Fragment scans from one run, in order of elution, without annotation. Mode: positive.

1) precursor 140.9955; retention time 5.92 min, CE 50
m/z 117.9696 / 100; 108.0867 / 81; 47.1420 / 76; 114.3596 / 70; 88.3428 / 70; 122.4498 / 64.

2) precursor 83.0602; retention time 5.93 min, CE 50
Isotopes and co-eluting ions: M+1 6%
m/z 42.0338 / 100; 83.0602 / 22.

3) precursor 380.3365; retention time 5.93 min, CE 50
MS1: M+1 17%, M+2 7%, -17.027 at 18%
m/z 122.8714 / 100; 65.6526 / 92; 97.1209 / 92; 60.2611 / 91.

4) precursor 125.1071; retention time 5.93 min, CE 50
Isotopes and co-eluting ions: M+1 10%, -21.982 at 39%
m/z 125.1073 / 100; 58.5563 / 20; 87.1996 / 17; 55.6361 / 16; 45.0809 / 16; 56.8911 / 16; 51.3535 / 15.

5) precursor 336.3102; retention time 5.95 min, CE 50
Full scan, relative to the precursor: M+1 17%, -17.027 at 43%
m/z 203.0707 / 100; 308.9999 / 92; 93.5379 / 86; 102.7165 / 81; 112.4296 / 80; 161.9514 / 79.

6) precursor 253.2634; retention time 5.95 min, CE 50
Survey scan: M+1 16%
m/z 253.2636 / 100; 165.7076 / 40; 59.6105 / 36; 55.2926 / 36; 173.7036 / 35; 242.2974 / 35.

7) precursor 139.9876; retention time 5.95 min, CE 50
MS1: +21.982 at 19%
m/z 116.9718 / 100; 91.0211 / 82; 64.0365 / 80; 46.8658 / 80; 131.3427 / 70; 49.8719 / 68.

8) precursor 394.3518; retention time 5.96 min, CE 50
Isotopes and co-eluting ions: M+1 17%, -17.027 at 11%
m/z 323.2576 / 100; 84.0470 / 96; 160.0330 / 94; 72.9842 / 90; 222.1896 / 88; 134.0955 / 87.

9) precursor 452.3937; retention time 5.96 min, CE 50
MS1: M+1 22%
m/z 348.3016 / 100; 62.6458 / 97; 255.4789 / 83; 109.2176 / 77.

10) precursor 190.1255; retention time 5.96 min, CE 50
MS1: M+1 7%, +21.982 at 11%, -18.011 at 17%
m/z 78.0010 / 100; 63.7820 / 67; 60.4691 / 59; 57.3144 / 58.

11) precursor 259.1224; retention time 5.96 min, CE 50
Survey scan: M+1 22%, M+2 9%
m/z 167.0719 / 100; 125.5891 / 66; 153.8562 / 65; 56.1384 / 63; 183.5626 / 61; 126.7153 / 56; 130.0675 / 55.

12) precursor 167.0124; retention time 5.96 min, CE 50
m/z 84.9596 / 100; 131.3603 / 54; 41.4983 / 49; 118.6052 / 48; 62.4441 / 45.

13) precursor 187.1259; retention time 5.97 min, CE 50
m/z 119.9753 / 100; 118.9678 / 82; 78.6365 / 35; 45.7755 / 32; 60.9380 / 30; 42.6172 / 30.

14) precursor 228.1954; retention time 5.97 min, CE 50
m/z 171.3374 / 100.

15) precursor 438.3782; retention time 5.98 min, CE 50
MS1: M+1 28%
m/z 119.7869 / 100; 228.4337 / 89; 107.0914 / 83; 94.6467 / 81; 90.8049 / 75; 324.4406 / 75; 198.5549 / 75; 245.2134 / 73.

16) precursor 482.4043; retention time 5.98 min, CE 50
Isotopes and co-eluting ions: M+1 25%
m/z 89.0590 / 100; 132.8560 / 93; 55.5974 / 87; 121.7422 / 87; 61.0986 / 86; 298.8337 / 84; 118.6920 / 82.

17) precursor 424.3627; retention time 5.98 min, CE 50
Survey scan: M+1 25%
m/z 188.4102 / 100; 57.8969 / 79.

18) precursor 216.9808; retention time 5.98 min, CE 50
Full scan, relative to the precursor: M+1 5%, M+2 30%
m/z 57.8674 / 100; 105.3580 / 100; 187.9238 / 100; 49.8913 / 98; 91.3997 / 94; 156.9612 / 86; 120.6883 / 85; 125.1865 / 83.

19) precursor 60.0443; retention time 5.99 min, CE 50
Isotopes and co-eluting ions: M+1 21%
m/z 60.0443 / 100; 43.0178 / 35; 42.0337 / 2.

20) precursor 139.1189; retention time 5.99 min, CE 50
m/z 92.1102 / 100; 121.0398 / 42; 72.0399 / 15.

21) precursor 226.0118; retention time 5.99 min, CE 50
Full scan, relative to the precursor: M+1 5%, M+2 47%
m/z 76.5680 / 100; 70.2914 / 98; 125.8755 / 95; 78.2859 / 95; 149.0870 / 93; 61.8279 / 90; 95.5466 / 88; 81.2711 / 88.

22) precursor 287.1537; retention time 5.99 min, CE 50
m/z 180.0808 / 100; 177.0680 / 90; 97.0051 / 35; 53.0012 / 32; 78.0147 / 29.

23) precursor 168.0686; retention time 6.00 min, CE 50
m/z 168.0686 / 100.

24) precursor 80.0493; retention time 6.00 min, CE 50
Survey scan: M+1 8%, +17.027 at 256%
m/z 80.0496 / 100; 73.6141 / 33.

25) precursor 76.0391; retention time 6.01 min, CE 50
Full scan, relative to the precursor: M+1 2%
m/z 76.0396 / 100.

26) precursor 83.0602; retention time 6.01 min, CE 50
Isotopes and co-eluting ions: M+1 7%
m/z 42.0338 / 100; 83.0602 / 25.

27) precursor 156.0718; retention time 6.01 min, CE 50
m/z 60.0565 / 100; 109.0635 / 45; 63.0174 / 30; 138.0488 / 27.

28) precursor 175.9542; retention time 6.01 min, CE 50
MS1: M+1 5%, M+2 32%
m/z 76.6473 / 100; 53.2169 / 99; 84.5648 / 95; 62.9604 / 93; 43.7375 / 87.

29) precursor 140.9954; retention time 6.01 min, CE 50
m/z 117.9698 / 100; 58.9331 / 83; 52.1542 / 79; 82.6476 / 79; 88.2950 / 66; 40.8421 / 64.

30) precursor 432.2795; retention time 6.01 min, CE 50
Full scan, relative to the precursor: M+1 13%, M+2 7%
m/z 52.8608 / 100; 144.5978 / 95; 139.0942 / 94; 70.5680 / 90; 76.6743 / 90; 55.2466 / 87.

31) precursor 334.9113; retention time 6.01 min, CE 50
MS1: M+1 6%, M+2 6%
m/z 261.3257 / 100; 50.9283 / 91; 57.0222 / 91; 67.3487 / 90; 67.5221 / 90; 125.5049 / 85.

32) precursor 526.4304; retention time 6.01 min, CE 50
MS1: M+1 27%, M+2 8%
m/z 89.8224 / 100; 483.8214 / 98; 57.4067 / 91; 106.0845 / 89; 79.1744 / 88; 489.0876 / 86; 91.4356 / 79.

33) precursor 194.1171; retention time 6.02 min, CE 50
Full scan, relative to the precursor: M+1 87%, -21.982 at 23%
m/z 135.0439 / 100; 194.1171 / 72; 107.0492 / 27; 58.0651 / 26; 71.9352 / 9.

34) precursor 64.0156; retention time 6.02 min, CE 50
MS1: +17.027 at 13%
m/z 46.6643 / 100; 58.9609 / 96.

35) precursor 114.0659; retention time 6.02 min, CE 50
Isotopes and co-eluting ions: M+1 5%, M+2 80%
m/z 114.0657 / 100; 44.0494 / 77; 67.8950 / 18; 97.0633 / 17; 65.0087 / 16.

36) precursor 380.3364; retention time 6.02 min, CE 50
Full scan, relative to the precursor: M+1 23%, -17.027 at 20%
m/z 53.1563 / 100; 112.1997 / 94; 142.7565 / 93; 85.6855 / 92; 65.7378 / 88; 111.3032 / 85; 103.9571 / 83; 72.6664 / 82.

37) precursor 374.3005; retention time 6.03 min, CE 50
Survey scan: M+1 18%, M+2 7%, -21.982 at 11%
m/z 104.5800 / 100; 190.0266 / 97; 187.2572 / 93; 108.7040 / 88; 106.9779 / 86; 65.3204 / 79; 313.1096 / 76.

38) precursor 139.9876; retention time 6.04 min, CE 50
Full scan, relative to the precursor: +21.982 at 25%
m/z 116.9722 / 100; 57.9347 / 56; 64.1890 / 42; 68.8743 / 42; 86.7626 / 40; 43.2684 / 38; 43.3098 / 36; 78.5826 / 36; 56.2084 / 36.

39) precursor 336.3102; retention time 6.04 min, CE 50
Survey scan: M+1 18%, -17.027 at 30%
m/z 65.0939 / 100; 63.1397 / 95; 95.9151 / 90; 228.6488 / 82; 116.9269 / 80; 121.4961 / 78; 117.4909 / 74.

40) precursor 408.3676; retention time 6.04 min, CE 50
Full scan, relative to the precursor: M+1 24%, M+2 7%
m/z 156.9740 / 100; 61.4180 / 98; 77.4374 / 96; 62.4401 / 95; 144.6896 / 87; 156.3654 / 84.

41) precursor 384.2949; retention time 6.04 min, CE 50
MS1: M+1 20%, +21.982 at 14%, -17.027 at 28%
m/z 216.4592 / 100; 136.3236 / 87; 72.4541 / 86; 224.0565 / 86; 106.6842 / 75; 142.7173 / 74.

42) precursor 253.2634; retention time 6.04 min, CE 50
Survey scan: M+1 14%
m/z 253.2642 / 100; 127.9089 / 27; 250.2999 / 26.

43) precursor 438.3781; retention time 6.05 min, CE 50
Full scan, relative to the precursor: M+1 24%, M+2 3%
m/z 89.0599 / 100; 133.0862 / 96; 99.9410 / 92; 336.1108 / 85.

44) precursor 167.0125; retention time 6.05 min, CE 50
m/z 40.3032 / 100; 78.8593 / 98; 129.1715 / 88.

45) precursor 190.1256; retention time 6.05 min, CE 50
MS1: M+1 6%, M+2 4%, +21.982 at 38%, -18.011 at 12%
m/z 155.3210 / 100; 68.4351 / 94; 102.4025 / 92; 64.9491 / 92; 53.1838 / 91; 156.1420 / 85.

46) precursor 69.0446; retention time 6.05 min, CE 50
m/z 69.0447 / 100; 47.6093 / 17; 43.5420 / 14.

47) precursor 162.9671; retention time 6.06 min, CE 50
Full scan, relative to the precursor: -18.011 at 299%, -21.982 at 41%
m/z 88.9781 / 100; 144.8531 / 96; 58.8183 / 79; 133.5845 / 76; 60.1520 / 73; 47.8596 / 73.

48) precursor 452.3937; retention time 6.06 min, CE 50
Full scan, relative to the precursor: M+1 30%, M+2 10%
m/z 89.0597 / 100; 110.2566 / 55; 121.4867 / 55; 115.5945 / 55; 215.9552 / 55; 55.4026 / 54.

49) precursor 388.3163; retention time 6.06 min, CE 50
m/z 182.3361 / 100; 77.3336 / 95; 78.2443 / 93; 372.6674 / 92; 156.7202 / 90; 82.8594 / 89; 173.4817 / 89; 56.5982 / 88.

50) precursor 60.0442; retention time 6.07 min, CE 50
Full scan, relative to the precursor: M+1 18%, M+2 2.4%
m/z 60.0443 / 100; 43.0178 / 34; 42.0338 / 2.

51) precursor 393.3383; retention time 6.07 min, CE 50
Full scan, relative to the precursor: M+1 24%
m/z 322.2528 / 100; 250.1574 / 26; 251.1660 / 23; 383.1056 / 18; 221.1837 / 15; 292.9731 / 15.

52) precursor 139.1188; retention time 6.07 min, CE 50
m/z 139.1228 / 100; 92.1102 / 33; 121.0397 / 13; 111.0915 / 10; 117.0609 / 8.

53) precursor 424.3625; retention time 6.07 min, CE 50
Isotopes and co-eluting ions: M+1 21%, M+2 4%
m/z 135.1704 / 100; 105.7733 / 91; 89.0596 / 83; 293.0884 / 82; 59.8235 / 77.

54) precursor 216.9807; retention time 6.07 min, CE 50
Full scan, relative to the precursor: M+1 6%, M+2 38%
m/z 112.8774 / 100; 143.2163 / 94; 70.4839 / 88; 82.1007 / 80; 112.7290 / 79; 122.0362 / 79.

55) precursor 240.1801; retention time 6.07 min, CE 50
m/z 56.2936 / 100; 52.7196 / 92; 86.4127 / 92; 54.1463 / 91; 68.1007 / 90; 53.3940 / 79.

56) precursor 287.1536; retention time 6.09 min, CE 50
m/z 177.0677 / 100; 97.0047 / 89; 180.0795 / 86; 147.9782 / 57; 230.2376 / 48.

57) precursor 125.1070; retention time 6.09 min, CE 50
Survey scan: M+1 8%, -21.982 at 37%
m/z 125.1069 / 100; 99.6106 / 23; 102.2634 / 19; 82.5712 / 18; 70.4244 / 17; 94.4201 / 17.

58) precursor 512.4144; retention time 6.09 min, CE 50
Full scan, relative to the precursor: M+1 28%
m/z 175.7780 / 100; 478.5536 / 100; 262.5388 / 90; 93.8717 / 89; 74.7472 / 87.

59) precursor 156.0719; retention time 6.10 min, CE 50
m/z 60.0565 / 100; 63.0173 / 68; 109.0632 / 63; 138.0484 / 38; 107.0657 / 16; 156.0720 / 8; 78.0671 / 6; 77.0277 / 6; 91.0396 / 6; 41.9906 / 5; 139.1079 / 4; 111.0912 / 4; 65.9036 / 4.

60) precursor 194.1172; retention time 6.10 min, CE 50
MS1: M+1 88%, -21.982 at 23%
m/z 135.0439 / 100; 194.1172 / 66; 58.0651 / 30; 107.0494 / 30; 105.9574 / 7.

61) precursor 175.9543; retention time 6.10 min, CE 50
m/z 95.8297 / 100; 104.5063 / 97; 77.4906 / 80; 132.1286 / 76; 42.0611 / 74.

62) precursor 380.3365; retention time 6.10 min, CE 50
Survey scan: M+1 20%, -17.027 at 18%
m/z 365.9122 / 100; 128.8497 / 93; 142.1766 / 91; 107.9948 / 87.

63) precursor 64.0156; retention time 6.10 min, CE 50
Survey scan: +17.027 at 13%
m/z 49.5640 / 100; 42.8853 / 91.

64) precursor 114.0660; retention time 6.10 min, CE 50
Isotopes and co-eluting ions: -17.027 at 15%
m/z 44.0495 / 100; 114.0665 / 78.

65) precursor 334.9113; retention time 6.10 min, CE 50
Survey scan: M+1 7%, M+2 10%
m/z 129.3225 / 100; 130.3967 / 98; 147.0726 / 96; 94.8478 / 89; 170.6445 / 88; 173.0811 / 88; 66.1542 / 83; 160.0965 / 83.

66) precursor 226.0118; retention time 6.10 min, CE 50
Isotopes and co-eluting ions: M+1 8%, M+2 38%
m/z 165.1295 / 100; 156.3535 / 98.

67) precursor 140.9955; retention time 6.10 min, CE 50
m/z 59.9895 / 100; 81.5549 / 93; 47.0431 / 91; 99.6245 / 91.

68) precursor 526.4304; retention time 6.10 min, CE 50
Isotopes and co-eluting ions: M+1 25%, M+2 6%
m/z 89.0601 / 100; 118.0408 / 57; 99.8949 / 52; 297.0371 / 48.

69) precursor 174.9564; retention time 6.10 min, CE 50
m/z 110.4467 / 100; 88.4382 / 93; 42.9116 / 84; 40.1493 / 79; 66.2914 / 77.

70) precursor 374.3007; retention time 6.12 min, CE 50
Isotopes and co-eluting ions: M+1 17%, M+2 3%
m/z 228.2749 / 100; 109.0357 / 97; 137.9433 / 96; 289.6903 / 94.

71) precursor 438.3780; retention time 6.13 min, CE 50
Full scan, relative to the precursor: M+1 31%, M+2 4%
m/z 89.0599 / 100; 229.8268 / 88; 264.7690 / 86.

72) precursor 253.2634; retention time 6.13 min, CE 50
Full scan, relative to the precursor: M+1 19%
m/z 253.2646 / 100; 111.0637 / 26; 155.8181 / 23; 71.9652 / 20.

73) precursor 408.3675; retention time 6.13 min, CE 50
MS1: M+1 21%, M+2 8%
m/z 153.8456 / 100; 75.4902 / 97; 250.0016 / 92; 353.2385 / 90.

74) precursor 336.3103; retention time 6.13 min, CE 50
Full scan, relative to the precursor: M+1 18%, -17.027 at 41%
m/z 221.1188 / 100; 321.8497 / 88; 203.0829 / 85; 91.2384 / 84.

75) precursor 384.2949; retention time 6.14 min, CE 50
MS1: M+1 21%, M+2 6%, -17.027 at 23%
m/z 94.5423 / 100; 94.5303 / 86; 117.2811 / 77; 61.4295 / 73; 80.8296 / 72; 99.0352 / 63.

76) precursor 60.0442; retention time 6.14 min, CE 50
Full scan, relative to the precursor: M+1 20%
m/z 60.0443 / 100; 43.0178 / 37; 42.0338 / 2.

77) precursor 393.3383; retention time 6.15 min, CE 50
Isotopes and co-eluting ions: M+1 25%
m/z 322.2525 / 100; 251.1687 / 18; 225.1333 / 14; 94.9341 / 13; 103.8528 / 13.

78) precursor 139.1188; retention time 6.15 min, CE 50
m/z 92.1100 / 100; 121.0399 / 26; 111.9321 / 21; 82.0269 / 18; 111.0920 / 17.

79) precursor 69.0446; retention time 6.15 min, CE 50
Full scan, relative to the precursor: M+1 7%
m/z 69.0446 / 100; 43.8848 / 16; 52.9674 / 14.

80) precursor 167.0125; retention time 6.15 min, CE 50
m/z 84.9596 / 100; 52.9520 / 91; 83.0840 / 89.

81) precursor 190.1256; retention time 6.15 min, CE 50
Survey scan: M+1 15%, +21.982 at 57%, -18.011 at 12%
m/z 46.6429 / 100; 190.1269 / 97; 77.7257 / 93; 158.0598 / 83; 154.2843 / 71.

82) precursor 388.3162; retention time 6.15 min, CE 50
m/z 84.8761 / 100; 218.8727 / 95; 95.9227 / 93; 166.9035 / 84; 234.7431 / 81.

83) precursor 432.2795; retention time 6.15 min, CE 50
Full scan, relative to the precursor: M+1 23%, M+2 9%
m/z 118.4291 / 100; 102.9595 / 93; 182.2096 / 91; 50.4771 / 89; 71.7051 / 89.

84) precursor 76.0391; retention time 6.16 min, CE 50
m/z 76.0392 / 100; 51.5488 / 43.

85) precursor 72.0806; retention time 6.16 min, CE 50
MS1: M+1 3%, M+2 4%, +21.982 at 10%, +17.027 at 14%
m/z 72.0806 / 100; 48.9409 / 13.

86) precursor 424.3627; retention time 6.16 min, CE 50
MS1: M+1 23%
m/z 102.9616 / 100; 76.4115 / 97; 126.3786 / 94; 268.6745 / 91; 63.3984 / 90; 59.2056 / 89; 62.6751 / 87; 72.9835 / 85; 109.5072 / 84.

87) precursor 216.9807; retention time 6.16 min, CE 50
m/z 105.0121 / 100; 71.5406 / 98; 132.4809 / 91; 83.7786 / 89; 112.6865 / 88.

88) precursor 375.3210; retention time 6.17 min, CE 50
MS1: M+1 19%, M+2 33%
m/z 111.3816 / 100; 60.6800 / 99; 56.9150 / 98; 71.9478 / 97; 118.6854 / 96; 125.4187 / 96; 94.3113 / 93; 60.1252 / 91; 65.3003 / 91; 66.4720 / 89; 183.2795 / 88.

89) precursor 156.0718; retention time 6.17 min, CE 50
m/z 60.0565 / 100; 63.0173 / 63; 109.0631 / 61; 138.0486 / 32; 107.0654 / 17; 156.0720 / 11; 91.0398 / 8; 77.0273 / 7.

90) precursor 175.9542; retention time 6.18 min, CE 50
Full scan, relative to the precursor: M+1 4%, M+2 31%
m/z 72.2644 / 100; 130.1015 / 94; 80.7636 / 93; 45.7683 / 92; 71.0170 / 91; 70.3846 / 87; 71.4841 / 84.

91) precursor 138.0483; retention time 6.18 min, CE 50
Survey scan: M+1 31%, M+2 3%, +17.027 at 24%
m/z 91.0398 / 100; 63.0174 / 80; 138.0489 / 52; 94.9778 / 23; 45.9827 / 23.

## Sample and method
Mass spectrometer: Thermo Orbitrap Exploris 240
Run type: blank
Title: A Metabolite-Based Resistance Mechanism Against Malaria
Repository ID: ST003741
